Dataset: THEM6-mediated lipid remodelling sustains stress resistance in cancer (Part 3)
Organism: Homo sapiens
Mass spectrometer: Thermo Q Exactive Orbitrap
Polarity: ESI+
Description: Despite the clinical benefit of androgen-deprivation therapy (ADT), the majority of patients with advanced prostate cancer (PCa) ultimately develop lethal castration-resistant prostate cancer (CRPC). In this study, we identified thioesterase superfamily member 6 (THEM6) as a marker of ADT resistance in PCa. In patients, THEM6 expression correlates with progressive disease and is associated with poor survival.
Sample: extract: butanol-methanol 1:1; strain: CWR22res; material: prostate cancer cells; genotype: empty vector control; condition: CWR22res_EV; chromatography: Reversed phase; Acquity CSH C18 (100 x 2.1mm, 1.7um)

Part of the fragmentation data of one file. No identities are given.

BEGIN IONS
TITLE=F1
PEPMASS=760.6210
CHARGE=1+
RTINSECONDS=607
184.073 100
760.615 6
END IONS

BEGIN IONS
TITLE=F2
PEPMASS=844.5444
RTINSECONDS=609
71.990 3
81.069 4
95.085 4
184.073 4
201.868 3
349.261 3
389.789 3
605.548 99
659.490 5
659.595 100
END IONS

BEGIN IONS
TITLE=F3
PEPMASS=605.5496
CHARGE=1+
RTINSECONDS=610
58.993 61
116.010 100
178.142 66
181.844 76
191.955 80
605.547 96
END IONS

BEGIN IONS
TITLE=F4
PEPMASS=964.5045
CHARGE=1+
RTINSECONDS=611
70.049 22
127.020 21
225.939 25
324.129 27
410.906 26
731.147 25
768.545 100
793.801 26
813.552 28
END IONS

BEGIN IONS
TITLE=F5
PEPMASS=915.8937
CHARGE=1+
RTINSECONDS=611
70.005 33
341.350 100
629.591 54
661.917 43
765.535 54
END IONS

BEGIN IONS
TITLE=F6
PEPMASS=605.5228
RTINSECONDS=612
67.026 57
168.176 74
193.068 86
437.669 100
END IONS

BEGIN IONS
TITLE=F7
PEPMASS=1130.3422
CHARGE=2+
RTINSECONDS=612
293.247 35
319.285 33
514.933 41
605.547 84
606.550 100
768.552 51
855.065 43
1669.473 50
1703.940 57
END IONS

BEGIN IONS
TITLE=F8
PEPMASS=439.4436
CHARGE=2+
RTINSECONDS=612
67.256 8
74.963 7
89.616 10
104.952 9
167.008 10
212.502 9
236.199 10
314.331 12
324.288 13
439.443 100
445.422 10
END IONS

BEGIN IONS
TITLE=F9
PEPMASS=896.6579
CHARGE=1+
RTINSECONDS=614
153.059 70
183.820 69
295.951 79
361.724 71
391.238 79
404.058 72
548.441 73
619.596 100
END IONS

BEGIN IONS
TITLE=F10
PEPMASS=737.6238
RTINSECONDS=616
51.982 21
169.830 28
313.273 59
314.275 100
315.277 48
332.910 32
353.971 32
540.531 67
722.671 38
END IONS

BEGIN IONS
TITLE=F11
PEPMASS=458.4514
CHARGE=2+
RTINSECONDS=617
71.376 9
89.082 8
90.944 8
91.295 14
97.802 7
102.271 8
164.930 16
244.896 18
262.906 100
268.299 10
341.350 23
352.849 10
353.564 9
412.796 13
449.446 12
458.451 43
548.269 11
655.392 9
765.433 11
811.701 11
END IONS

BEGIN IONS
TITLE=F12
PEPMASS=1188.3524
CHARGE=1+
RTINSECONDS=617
229.965 85
337.145 100
568.437 98
666.056 99
1024.877 100
1034.535 97
END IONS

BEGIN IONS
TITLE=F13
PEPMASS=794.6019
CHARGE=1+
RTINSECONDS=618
64.910 28
116.840 33
123.958 27
146.982 66
207.897 31
257.018 30
269.105 29
400.325 35
512.625 39
580.362 40
735.517 100
764.701 44
794.594 84
END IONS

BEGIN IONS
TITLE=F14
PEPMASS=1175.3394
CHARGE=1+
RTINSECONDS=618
99.036 63
146.898 84
192.939 90
197.013 85
318.870 93
766.302 100
END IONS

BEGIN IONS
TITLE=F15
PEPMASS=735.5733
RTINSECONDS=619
71.085 14
91.048 10
127.090 11
177.097 12
178.789 12
178.838 12
184.072 64
313.271 75
314.276 56
538.525 48
590.703 14
594.549 100
END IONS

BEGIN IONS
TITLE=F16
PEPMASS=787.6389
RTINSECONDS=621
73.905 4
106.056 4
184.073 100
185.076 12
444.472 5
473.068 6
510.598 5
590.272 4
787.632 6
END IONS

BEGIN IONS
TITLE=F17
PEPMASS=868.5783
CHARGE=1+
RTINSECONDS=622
182.812 14
261.868 16
644.704 16
711.524 59
770.600 100
END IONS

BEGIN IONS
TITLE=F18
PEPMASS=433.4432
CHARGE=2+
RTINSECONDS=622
66.700 4
81.423 5
91.293 7
108.808 5
268.300 10
296.809 6
312.290 12
313.683 5
314.329 12
341.352 13
424.935 8
433.443 100
462.219 5
845.448 6
860.453 6
END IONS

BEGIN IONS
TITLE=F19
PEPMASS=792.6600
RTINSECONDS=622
87.035 4
184.073 100
185.076 7
265.237 4
293.336 4
345.239 4
440.053 5
748.612 10
END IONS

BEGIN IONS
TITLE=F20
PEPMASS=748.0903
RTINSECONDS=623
184.073 100
END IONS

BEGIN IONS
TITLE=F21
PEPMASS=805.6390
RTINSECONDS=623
58.017 10
184.073 100
185.077 38
186.079 22
221.260 11
265.841 13
276.328 12
345.907 12
385.273 20
386.278 39
420.323 12
588.657 12
684.578 12
689.188 12
END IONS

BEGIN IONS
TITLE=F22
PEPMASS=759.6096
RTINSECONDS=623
86.096 5
146.981 4
184.073 100
298.156 3
494.596 4
565.548 5
711.529 19
731.760 4
748.622 7
749.619 5
END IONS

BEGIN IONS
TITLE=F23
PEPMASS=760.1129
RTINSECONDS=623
86.096 3
146.981 4
184.073 100
619.563 15
711.522 7
712.528 6
END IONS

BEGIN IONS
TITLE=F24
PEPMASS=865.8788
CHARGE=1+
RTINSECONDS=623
66.985 21
78.033 25
116.883 27
233.792 36
341.352 100
468.961 31
579.579 91
865.875 58
END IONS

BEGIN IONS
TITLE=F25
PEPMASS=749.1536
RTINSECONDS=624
184.073 100
185.076 12
END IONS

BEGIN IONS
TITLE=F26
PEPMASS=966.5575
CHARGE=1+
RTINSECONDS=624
77.869 22
91.291 20
711.520 62
761.182 25
770.604 100
END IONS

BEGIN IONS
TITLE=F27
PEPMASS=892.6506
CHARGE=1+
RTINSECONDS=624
112.101 18
184.073 41
185.901 17
231.781 19
264.268 100
519.308 24
633.273 23
651.198 22
794.686 36
END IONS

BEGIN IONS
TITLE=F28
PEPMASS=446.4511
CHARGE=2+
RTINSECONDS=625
62.973 7
64.423 7
68.934 7
79.888 8
90.829 7
91.292 9
104.867 9
135.549 8
163.601 9
167.777 8
208.350 8
268.300 14
400.676 10
446.450 100
494.574 9
538.795 10
539.300 9
581.196 12
END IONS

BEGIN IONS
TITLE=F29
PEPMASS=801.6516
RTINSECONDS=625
184.073 100
185.076 16
801.647 7
END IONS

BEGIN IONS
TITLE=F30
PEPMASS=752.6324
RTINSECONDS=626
59.982 7
73.982 7
184.073 100
185.077 40
186.077 50
187.080 11
262.906 24
355.874 8
386.838 9
444.656 8
END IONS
